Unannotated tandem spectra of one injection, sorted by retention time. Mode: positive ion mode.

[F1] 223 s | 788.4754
93.0712	109
111.0799	239
121.1008	60
125.0586	95
137.0951	67
143.0350	57
143.0697	140
165.0888	219
167.1064	362
168.1156	41
183.1017	286
185.1160	99
186.1112	41
197.1176	45
239.1608	44
276.1414	56
285.1557	93
331.1566	62
367.2108	999
368.2111	214
369.2230	117
391.2411	45

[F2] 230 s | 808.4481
207.0952	81
225.1080	228
226.1124	65
237.1057	31
365.1905	25
377.2298	74
398.1575	35
403.2089	85
409.2201	401
410.2209	97
412.1781	47
421.2172	168
422.2212	80
439.2274	69
440.2368	32
549.3120	35
605.3182	33
623.3398	111
624.3431	76
789.4457	35
790.4368	33
808.4523	999

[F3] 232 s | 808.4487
168.0795	25
207.0959	86
225.1075	326
226.1016	30
237.1065	70
365.1956	50
377.2327	74
382.1209	27
404.2073	62
407.1882	31
409.2183	377
410.2201	119
412.1680	29
421.2205	138
422.2250	72
439.2227	74
440.2486	56
606.3441	27
609.3142	37
623.3392	192
624.3464	103
808.4506	999

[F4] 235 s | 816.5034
83.0478	73
93.0713	31
111.0798	103
121.1006	32
125.0599	58
125.0967	118
135.1183	31
139.1110	33
143.0681	97
167.1065	137
181.1197	131
183.1007	79
184.1058	32
185.1159	64
197.1160	526
198.1178	46
199.1239	48
367.2097	232
368.2131	41
369.2239	74
395.2424	999
396.2467	161

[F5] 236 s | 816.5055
83.0504	32
93.0671	37
107.0839	54
111.0793	49
125.0574	49
125.0945	185
139.1105	36
143.0706	70
151.1106	38
153.1271	30
167.1058	88
179.1083	42
181.1205	123
185.1186	33
197.1165	569
198.1195	69
199.1292	45
367.2111	162
395.2419	999
396.2461	188

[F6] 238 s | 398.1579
117.0683	42
123.0356	53
131.0894	55
139.0389	35
151.0367	39
153.0547	134
154.0793	59
159.0841	72
167.0692	38
168.0734	83
173.0953	35
181.0833	59
183.0671	78
184.0726	44
187.0774	47
203.0999	72
233.1125	43
262.1113	72
354.1303	48
369.1523	86
370.1659	125
398.1589	999

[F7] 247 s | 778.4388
168.0822	28
182.0926	31
197.0779	58
207.0981	141
225.1077	314
226.1117	40
352.1608	42
368.1812	29
380.1820	32
382.1608	88
383.1708	42
391.2065	187
392.2119	63
398.1580	112
409.2184	246
410.2206	67
412.1739	242
413.1796	26
575.3186	79
593.3275	103
594.3352	45
778.4430	999

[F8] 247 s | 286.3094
178.0388	89
211.0578	81
241.0427	104
269.3020	40
286.3109	999

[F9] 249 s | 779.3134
168.0765	170
181.0825	138
182.0928	109
183.0642	145
197.0779	256
207.0985	192
225.1086	292
368.1838	126
380.1812	370
382.1653	362
383.1683	119
384.1686	145
391.2074	193
398.1574	390
409.2170	201
410.2185	213
412.1752	755
413.1797	159
594.3345	149
761.2983	249
777.4298	159
779.3145	999

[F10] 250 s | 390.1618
115.0433	318
129.0692	771
141.0670	467
143.0827	325
153.0532	879
155.0790	637
158.0696	329
159.0757	544
167.0813	388
168.0764	999
173.0975	398
180.0777	342
181.0877	742
183.0636	592
201.0922	443
202.0953	337
212.0960	381
221.0806	350
233.1206	370
247.1017	457
382.1588	764
383.1671	560

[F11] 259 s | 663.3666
207.0983	109
208.0993	10
221.1104	6
295.1502	166
296.1541	30
347.2239	7
391.2073	143
392.2096	24
405.2286	13
479.2613	93
480.2668	20
531.3374	5
575.3163	30
619.3851	6
663.3679	999

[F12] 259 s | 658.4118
93.0702	201
97.0634	69
107.0863	71
111.0790	610
121.0992	103
125.0584	239
125.0943	123
143.0694	251
149.0958	128
167.1048	772
168.1088	68
185.1165	999
186.1190	72
351.2122	104
369.2247	600
370.2347	81
457.2827	47
535.3218	49
553.3345	117
623.3799	47
641.3987	55
658.4141	120

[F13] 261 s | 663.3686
207.0672	7
207.0981	174
295.1506	218
296.1512	36
307.1502	8
330.6667	8
391.2076	201
392.2173	43
479.2621	125
479.3242	7
480.2532	15
575.3099	30
576.3227	18
589.3492	11
663.3680	999

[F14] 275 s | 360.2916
78.9906	85
79.0204	780
83.0854	92
93.0686	115
107.0853	46
121.1008	186
125.0965	225
125.1311	77
135.1169	39
142.1222	184
153.1639	85
157.1401	74
167.1809	117
223.2416	55
247.2443	198
265.2514	158
282.2778	999
283.2802	61

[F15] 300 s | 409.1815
72.0801	34
89.0411	46
116.0528	511
117.0562	68
128.1443	78
172.1143	999
173.1209	102
174.1133	31
204.0875	462
206.0833	41
225.1038	77

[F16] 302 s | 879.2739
116.0525	219
172.1143	408
286.0332	49
471.1051	999
472.1086	208
473.1026	280

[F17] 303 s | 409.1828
85.1015	59
89.0406	45
116.0525	430
128.1428	109
148.0284	85
172.0875	62
172.1142	999
173.1143	48
191.0000	45
204.0860	524
205.0919	32
225.1076	358
226.1124	38
287.2344	40
407.6573	42

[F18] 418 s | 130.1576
99.5124	102
116.9656	116
130.1589	999

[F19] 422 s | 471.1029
81.0309	37
88.0442	27
90.9771	79
97.0648	34
116.0520	388
128.1415	38
145.1031	50
163.0675	39
166.0275	32
172.1145	423
174.1102	46
208.0777	23
227.0766	28
234.0331	37
235.0365	20
240.9607	31
286.0131	31
288.0182	29
372.0737	28
395.1626	33
471.1023	999

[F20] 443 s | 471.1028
104.0725	73
116.0476	301
117.0549	43
118.0481	72
128.1409	86
172.1075	999
173.1103	85
204.0690	51
223.9349	67
286.0243	75
287.0350	40
321.0573	37
335.1372	47
373.1613	35
395.1434	72
407.1419	51

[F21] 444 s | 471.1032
87.0962	51
116.0483	361
118.0464	42
128.1377	92
170.0969	44
172.1077	999
173.1135	59
177.0081	56
207.0551	57
209.0090	41
252.1547	73
261.0584	47
261.1173	63
268.0155	52
286.0274	101
352.0962	65
388.2861	49
393.1360	33
395.1502	39
403.2283	45
468.8031	34

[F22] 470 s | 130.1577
75.9201	96
78.0092	155
85.9410	73
91.9884	89
93.9530	37
100.0031	91
103.9564	65
104.9655	76
106.0146	62
116.9718	999
117.9700	186
118.0420	140
118.9690	356
120.9651	235
122.9682	141
126.9679	36
127.9443	50
130.1579	250

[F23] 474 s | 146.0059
70.9570	247
71.9331	209
72.9371	619
73.9422	162
85.9342	157
86.9910	152
90.9508	729
104.0127	422
106.9771	291
108.9586	439
114.9559	130
114.9844	258
116.0075	131
116.9088	722
119.9332	142
123.9906	443
125.0114	158
125.9590	142
130.9677	224
132.9229	212
132.9485	240
134.9202	999

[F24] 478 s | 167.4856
77.0062	70
78.0144	187
82.9115	112
82.9795	76
87.0148	86
91.9875	192
100.0034	291
101.9980	999
103.9974	70
108.0173	640
109.0090	368
111.0036	318
123.9851	94
124.9953	137
133.9858	97
137.0121	131
138.0230	189
140.9968	140
143.9222	81
152.9515	78
153.9159	69
155.9549	128

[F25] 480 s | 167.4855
70.9774	112
92.9934	145
100.0001	680
100.9962	256
101.9976	999
102.0877	97
102.9675	80
102.9987	143
103.9734	73
106.9786	108
108.0155	502
108.9246	108
108.9598	92
109.0050	617
111.0023	123
137.0102	104
138.9898	82
139.9910	211
150.9226	118
151.9898	122
153.9573	107
155.9505	174

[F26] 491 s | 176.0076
76.9967	117
77.9903	84
86.0037	218
86.9950	48
95.0087	999
95.9994	171
97.0060	51
102.9524	34
104.0138	625
105.0131	78
106.9996	47
109.9952	47
116.0049	271
116.1387	32
125.0108	197
145.9999	49

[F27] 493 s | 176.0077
82.0907	33
86.0031	293
86.9885	44
89.9977	32
95.0089	999
95.0631	40
95.9988	175
98.9856	61
99.0039	31
104.0133	574
105.0146	54
107.9935	40
109.9857	90
116.0056	451
117.9095	35
120.1376	39
125.0105	170
154.9690	34

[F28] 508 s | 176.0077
76.9997	122
77.9836	69
79.0232	67
86.0019	173
86.0955	31
87.9904	39
95.0082	999
96.0001	111
97.0056	86
100.9867	100
103.9976	51
104.0143	359
108.0139	33
109.9881	39
116.0061	260
117.9976	66
125.0091	255
126.0125	50
137.0004	50
146.0062	115

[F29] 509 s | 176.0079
79.0190	40
86.0039	283
86.9930	210
87.9995	67
88.0283	33
95.0084	999
96.0046	105
96.9909	31
104.0136	329
105.0099	36
106.9987	31
116.0047	106
125.0090	127
138.9756	34
146.0062	105

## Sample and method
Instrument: Maxis II HD Bruker q-TOF
Study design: A spectral library of natural product standards from the NIH NGC collection, analysed by untargeted LC-MS/MS in positive ionization mode. Each run is a pooled well of pure compounds from a 96-well plate, so there are no experimental groups to compare.
Run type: standard
Material: (Z)-2-octylpent-2-enedioic acid
Study: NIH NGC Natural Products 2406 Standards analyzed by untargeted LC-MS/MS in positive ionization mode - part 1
